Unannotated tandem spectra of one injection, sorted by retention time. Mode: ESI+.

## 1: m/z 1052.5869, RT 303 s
(136.075 376)
(199.179 267)
(201.122 264)
(211.144 368)
(216.097 249)
(217.081 243)
(227.175 538)
(234.108 429)
(242.149 248)
(284.160 352)
(292.128 552)
(302.170 513)
(324.228 389)
(347.190 286)
(390.238 268)
(397.245 281)
(421.171 486)
(441.305 486)
(518.297 335)
(534.254 272)
(557.328 999)
(558.331 271)
(647.339 970)
(648.341 344)
(939.035 235)
(939.535 227)
(956.540 235)
(1052.584 700)

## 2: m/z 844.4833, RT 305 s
(110.072 52)
(183.149 311)
(187.143 843)
(188.147 95)
(211.144 389)
(215.138 488)
(216.141 56)
(217.082 60)
(245.186 99)
(251.149 56)
(316.153 54)
(316.185 92)
(342.238 999)
(343.242 202)
(413.201 58)
(431.213 146)
(461.287 53)
(502.285 58)
(512.271 64)
(530.282 69)
(552.375 96)
(607.319 70)
(674.367 54)
(722.395 76)
(737.419 54)
(778.936 55)
(779.447 55)
(844.484 246)

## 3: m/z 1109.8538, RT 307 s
(169.132 122)
(197.128 145)
(201.123 109)
(226.117 116)
(244.130 115)
(296.197 220)
(300.190 258)
(323.172 138)
(340.162 335)
(392.196 163)
(395.263 127)
(410.204 125)
(453.245 189)
(455.261 155)
(537.296 113)
(583.322 165)
(622.358 111)
(638.351 218)
(714.880 999)
(715.381 682)
(715.887 370)
(727.392 125)
(828.464 126)
(829.469 116)
(846.443 136)
(933.538 137)
(1032.609 231)
(1033.604 120)

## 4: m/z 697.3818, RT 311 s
(86.097 182)
(101.070 75)
(131.117 76)
(146.060 92)
(159.093 189)
(183.150 186)
(187.144 999)
(188.071 783)
(188.146 70)
(189.073 137)
(198.087 80)
(205.097 497)
(211.143 264)
(215.137 347)
(216.100 74)
(216.144 75)
(245.087 72)
(251.150 83)
(292.127 607)
(324.220 91)
(329.181 70)
(402.173 141)
(421.280 79)
(431.216 80)
(452.288 88)
(512.273 79)
(664.869 70)
(674.374 118)

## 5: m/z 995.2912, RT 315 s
(136.075 188)
(173.129 160)
(185.165 170)
(197.128 214)
(199.107 233)
(213.160 306)
(227.102 682)
(249.128 258)
(296.196 241)
(308.194 160)
(326.170 497)
(340.160 194)
(342.180 256)
(453.248 171)
(455.264 340)
(475.222 999)
(476.224 205)
(555.329 174)
(583.321 966)
(584.325 339)
(620.340 265)
(638.351 399)
(639.351 189)
(809.414 184)
(908.486 211)
(933.540 161)
(944.508 181)
(945.009 238)

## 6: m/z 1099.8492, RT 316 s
(197.129 73)
(201.123 121)
(226.117 100)
(234.143 70)
(296.196 137)
(300.191 243)
(340.161 253)
(365.217 93)
(453.245 183)
(463.255 143)
(583.324 110)
(609.338 72)
(638.351 173)
(707.375 97)
(714.880 999)
(715.382 791)
(715.883 372)
(716.380 126)
(834.471 91)
(846.443 110)
(933.541 161)
(934.538 87)
(968.021 166)
(968.522 165)
(969.023 109)
(1032.608 279)
(1033.606 170)
(1071.585 76)

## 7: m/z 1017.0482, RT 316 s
(120.081 238)
(169.134 243)
(173.129 262)
(197.128 304)
(199.106 183)
(201.122 582)
(217.131 180)
(227.102 629)
(249.126 166)
(296.194 231)
(300.190 707)
(326.172 464)
(340.158 204)
(342.180 312)
(395.266 196)
(409.242 205)
(455.265 370)
(456.264 165)
(463.256 232)
(472.293 197)
(475.221 961)
(476.224 200)
(537.300 310)
(583.323 999)
(584.325 304)
(638.350 362)
(908.484 165)
(988.516 187)

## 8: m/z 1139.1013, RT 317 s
(120.080 137)
(159.111 86)
(173.128 348)
(187.144 103)
(201.124 266)
(212.138 97)
(284.160 119)
(295.142 95)
(296.160 98)
(302.170 205)
(323.170 386)
(392.192 518)
(393.195 111)
(395.228 131)
(397.244 114)
(410.204 387)
(463.266 93)
(481.277 106)
(491.260 405)
(509.271 180)
(526.270 172)
(543.314 143)
(622.356 98)
(640.366 999)
(641.368 361)
(673.331 130)
(787.431 100)
(840.484 135)

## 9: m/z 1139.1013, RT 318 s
(120.081 170)
(173.128 251)
(187.144 112)
(201.123 206)
(212.138 142)
(231.169 98)
(284.160 105)
(295.141 109)
(302.170 211)
(323.169 395)
(392.192 519)
(393.194 115)
(394.207 99)
(395.228 141)
(397.245 111)
(410.204 450)
(411.207 94)
(491.260 403)
(492.261 139)
(509.271 196)
(526.268 173)
(543.313 141)
(622.352 93)
(640.365 999)
(641.369 325)
(642.373 96)
(673.331 113)
(840.477 186)

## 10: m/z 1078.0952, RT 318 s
(136.072 260)
(197.127 322)
(213.161 270)
(226.119 379)
(227.101 265)
(245.128 313)
(296.196 421)
(340.161 798)
(344.181 823)
(360.195 297)
(376.222 246)
(453.246 476)
(455.264 287)
(583.324 665)
(620.345 437)
(638.353 431)
(705.901 881)
(706.398 710)
(706.904 365)
(714.879 999)
(715.381 701)
(715.884 462)
(834.478 299)
(925.001 299)
(933.532 370)
(984.557 293)
(1032.606 789)
(1033.606 410)

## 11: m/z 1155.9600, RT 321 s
(120.081 147)
(197.128 127)
(227.101 253)
(296.198 105)
(308.194 134)
(326.170 343)
(340.160 157)
(342.179 138)
(409.244 144)
(455.263 153)
(475.221 999)
(476.228 268)
(537.301 98)
(583.324 661)
(584.324 200)
(638.349 444)
(639.355 135)
(688.368 140)
(688.872 129)
(908.490 110)
(923.498 190)
(924.507 121)
(1007.040 125)
(1007.546 160)
(1032.606 319)
(1033.609 151)
(1057.538 312)
(1058.539 192)

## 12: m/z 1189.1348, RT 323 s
(120.081 249)
(173.127 876)
(201.122 787)
(212.142 206)
(219.133 523)
(226.119 231)
(302.171 348)
(323.171 796)
(332.217 254)
(392.192 999)
(393.192 224)
(395.227 199)
(397.241 232)
(410.202 678)
(455.263 262)
(491.263 779)
(492.261 236)
(509.271 394)
(526.266 210)
(583.322 607)
(622.358 313)
(638.351 230)
(698.391 609)
(699.391 220)
(840.480 998)
(841.484 449)
(1032.604 290)
(1080.893 212)

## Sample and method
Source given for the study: food metagenome
MS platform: maXis
Study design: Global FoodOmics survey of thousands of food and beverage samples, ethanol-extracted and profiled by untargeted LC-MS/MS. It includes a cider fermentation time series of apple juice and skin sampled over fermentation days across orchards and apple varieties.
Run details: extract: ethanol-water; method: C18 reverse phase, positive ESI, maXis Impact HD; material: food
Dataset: GFOP - Food - Plate1-26;28
Accession: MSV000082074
